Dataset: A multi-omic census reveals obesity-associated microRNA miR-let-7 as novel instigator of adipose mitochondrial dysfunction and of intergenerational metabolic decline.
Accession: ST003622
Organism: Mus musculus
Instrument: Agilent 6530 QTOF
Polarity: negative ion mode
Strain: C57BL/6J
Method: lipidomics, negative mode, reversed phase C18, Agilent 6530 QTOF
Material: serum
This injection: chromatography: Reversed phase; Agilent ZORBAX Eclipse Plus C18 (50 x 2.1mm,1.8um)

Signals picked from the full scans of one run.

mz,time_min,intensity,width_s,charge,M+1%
321.006,4.87,1.2e3,5,-,-
851.565,4.87,1.2e3,16,-,-
1002.568,4.88,1.5e3,14,1,61
826.559,4.90,3.4e3,8,1,59
818.508,4.90,1.8e3,3,-,-
415.305,4.90,1.5e3,105,-,-
764.532,4.90,1.5e3,4,-,-
138.020,4.90,1.2e3,19,-,-
898.562,4.90,1.2e3,6,-,-
954.566,4.91,2.8e3,9,-,-
850.562,4.91,2.1e3,10,-,-
793.563,4.91,1.8e3,6,-,-
220.999,4.91,1.5e3,4,-,-
134.047,4.91,1.1e3,13,-,-
1036.567,4.92,1.6e3,8,-,-
254.219,4.92,1.3e3,24,-,-
224.025,4.92,2.8e3,16,-,-
1004.580,4.92,2.3e3,10,-,-
575.432,4.92,1.7e3,9,1,52
955.570,4.93,1.8e3,7,-,-
121.031,4.93,1.7e3,26,-,-
129.055,4.93,1.2e3,14,-,-
351.325,4.93,1.2e3,7,-,-
212.100,4.93,1.1e3,9,-,-
426.367,4.94,1.2e3,13,-,-
1086.582,4.94,1.1e3,10,1,66
1030.559,4.94,1.1e3,5,-,-
269.089,4.95,2.3e3,14,-,-
352.213,4.95,2.0e3,26,-,-
197.050,4.95,1.8e3,27,-,-
155.000,4.96,2.0e3,2,-,-
113.071,4.96,2.2e3,5,-,-
285.181,4.96,1.8e3,15,-,-
994.576,4.96,1.7e3,6,-,-
1005.587,4.96,1.5e3,10,-,-
221.011,4.96,1.1e3,4,-,-
895.571,4.97,2.1e3,7,-,-
780.559,4.97,1.8e3,7,-,-
321.005,4.97,1.1e3,8,-,-
439.377,4.98,1.7e3,19,-,-
668.508,4.98,1.1e3,4,-,-
1028.581,4.99,3.3e3,6,1,57
871.569,4.99,2.6e3,7,-,-
269.246,4.99,2.1e3,17,-,-
287.994,4.99,1.4e3,5,-,-
1022.562,5.00,1.3e3,7,1,62
1110.584,5.00,1.3e3,8,1,66
155.004,5.01,2.1e3,3,-,-
948.573,5.01,1.8e3,5,-,-
1052.579,5.01,1.4e3,7,1,66
969.569,5.01,3.0e3,5,-,-
489.283,5.01,2.3e3,7,-,-
579.418,5.01,1.3e3,3,-,-
702.542,5.02,1.3e3,7,-,-
365.033,5.02,1.2e3,9,-,-
241.216,5.03,2.3e3,27,-,-
209.004,5.03,1.5e3,11,-,-
778.557,5.03,1.4e3,7,-,-
853.581,5.03,1.2e3,5,-,-
570.509,5.04,2.7e3,6,1,41
335.034,5.04,1.8e3,9,-,-
174.002,5.04,1.2e3,9,-,-
577.446,5.05,2.2e3,8,1,47
538.483,5.05,1.5e3,5,1,49
583.472,5.05,1.3e3,9,-,-
736.493,5.06,2.7e3,8,-,-
852.571,5.06,2.3e3,11,-,-
401.141,5.06,1.3e3,5,-,-
1062.583,5.06,2.2e3,4,1,55
1144.583,5.06,1.1e3,3,-,-
359.187,5.06,1.1e3,3,-,-
248.960,5.07,2.9e3,7,-,-
983.012,5.07,2.1e3,7,-,-
1056.569,5.07,2.1e3,4,1,49
520.909,5.07,1.9e3,3,-,-
1647.990,5.07,1.8e3,10,1,36
1138.570,5.07,1.4e3,3,1,64
965.999,5.07,1.3e3,12,-,-
401.135,5.07,1.3e3,9,-,-
656.882,5.07,1.2e3,11,-,-
202.033,5.07,1.1e3,7,-,-
195.083,5.08,1.3e3,4,-,-
447.205,5.08,1.2e3,31,-,-
760.585,5.09,3.3e3,7,1,46
409.310,5.09,3.1e3,25,1,45
718.483,5.09,1.7e3,6,-,-
568.493,5.09,1.7e3,6,1,40
983.021,5.09,1.4e3,5,-,-
101.021,5.09,1.2e3,6,-,-
688.493,5.10,3.3e3,5,1,49
155.002,5.10,3.0e3,19,-,-
1656.139,5.10,2.0e3,5,1,108
186.039,5.10,1.8e3,37,-,-
694.481,5.10,1.6e3,6,-,-
309.181,5.10,1.6e3,6,-,-
156.027,5.10,1.3e3,22,-,-
297.084,5.11,1.6e3,11,-,-
135.031,5.11,1.4e3,4,-,-
581.450,5.11,1.2e3,7,-,-
337.235,5.11,3.1e3,85,-,-
212.097,5.11,1.4e3,4,-,-
217.121,5.12,2.0e3,8,-,-
811.514,5.13,1.7e3,4,1,44
1480.889,5.13,1.3e3,8,1,113
236.972,5.14,2.1e3,12,-,-
176.056,5.15,1.4e3,15,-,-
449.151,5.15,1.4e3,26,-,-
104.034,5.15,1.2e3,13,-,-
830.573,5.15,1.2e3,18,1,85
832.571,5.16,1.3e3,6,1,56
292.039,5.16,2.0e3,4,-,-
616.496,5.16,1.4e3,6,1,53
309.177,5.17,2.2e3,28,-,-
778.540,5.17,1.7e3,9,1,55
728.556,5.17,1.2e3,9,1,58
850.560,5.19,2.8e3,8,1,69
793.556,5.19,1.5e3,4,-,-
212.094,5.19,1.4e3,7,-,-
1670.137,5.20,1.7e3,6,1,101
700.570,5.20,1.1e3,6,1,45
872.581,5.21,1.8e3,5,-,-
232.976,5.21,1.1e3,11,-,-
195.083,5.22,1.2e3,4,-,-
421.328,5.23,2.4e3,7,1,29
212.097,5.23,1.2e3,2,-,-
998.563,5.24,2.0e3,8,1,66
998.569,5.25,2.1e3,6,1,61
219.005,5.25,1.3e3,32,-,-
1022.566,5.25,1.1e3,11,-,-
1004.582,5.26,2.7e3,7,1,52
335.219,5.26,2.1e3,40,-,-
1625.150,5.26,2.1e3,13,-,-
179.056,5.26,1.3e3,13,-,-
1028.580,5.26,1.2e3,5,1,63
561.483,5.26,1.1e3,14,-,-
203.031,5.27,1.4e3,4,-,-
285.180,5.27,1.3e3,10,-,-
1626.162,5.29,1.8e3,15,-,-
186.041,5.29,1.3e3,4,-,-
447.344,5.30,2.6e3,6,1,48
353.212,5.30,1.4e3,4,-,-
594.509,5.31,2.1e3,6,-,-
203.027,5.31,1.5e3,3,-,-
225.005,5.32,1.4e3,2,-,-
897.580,5.32,1.3e3,14,-,-
873.597,5.32,1.3e3,10,-,-
577.446,5.34,2.0e3,9,1,48
792.855,5.34,1.6e3,10,-,-
563.432,5.34,1.2e3,7,-,-
847.546,5.34,1.2e3,6,-,-
926.594,5.35,3.2e3,5,-,-
559.465,5.35,1.1e3,9,-,-
742.565,5.35,1.8e3,5,-,-
921.573,5.35,1.3e3,7,-,-
1650.164,5.36,1.6e3,9,-,-
786.643,5.36,1.2e3,6,1,60
1674.164,5.36,1.2e3,8,1,93
720.498,5.38,2.5e3,8,1,56
1030.598,5.38,2.2e3,9,1,59
101.002,5.38,1.8e3,11,-,-
292.030,5.38,1.7e3,6,-,-
507.360,5.38,1.1e3,21,-,-
1546.082,5.38,1.1e3,7,1,90
554.513,5.39,3.0e3,7,1,47
896.575,5.39,2.5e3,8,-,-
1651.168,5.39,1.6e3,8,1,49
902.596,5.39,1.4e3,19,-,-
1024.578,5.39,1.4e3,8,1,49
850.547,5.39,1.3e3,3,-,-
657.544,5.40,3.0e3,7,1,56
553.501,5.40,1.6e3,11,-,-
248.961,5.40,1.4e3,19,-,-
353.208,5.41,1.3e3,10,-,-
708.498,5.41,1.2e3,14,-,-
1082.580,5.41,1.1e3,11,-,-
1000.580,5.42,2.3e3,12,1,64
269.090,5.42,1.6e3,8,-,-
306.026,5.44,1.7e3,18,-,-
1088.598,5.44,1.5e3,5,1,68
195.085,5.44,1.5e3,4,-,-
179.057,5.44,1.4e3,17,-,-
202.035,5.44,1.2e3,17,-,-
844.828,5.44,1.2e3,2,-,-
463.011,5.45,3.3e3,7,1,19
224.024,5.45,2.1e3,18,-,-
1627.169,5.45,1.5e3,18,-,-
469.032,5.45,1.5e3,5,-,-
287.993,5.45,1.5e3,5,-,-
113.989,5.45,1.2e3,26,-,-
469.027,5.45,1.1e3,7,-,-
734.511,5.46,2.7e3,7,1,46
912.595,5.46,1.8e3,6,-,-
291.007,5.46,1.3e3,15,-,-
219.006,5.46,1.2e3,10,-,-
341.109,5.46,1.2e3,8,-,-
815.626,5.47,1.8e3,7,-,-
1602.165,5.49,1.8e3,5,1,75
800.582,5.49,1.6e3,7,1,74
743.545,5.49,1.1e3,7,-,-
770.519,5.50,2.2e3,8,1,49
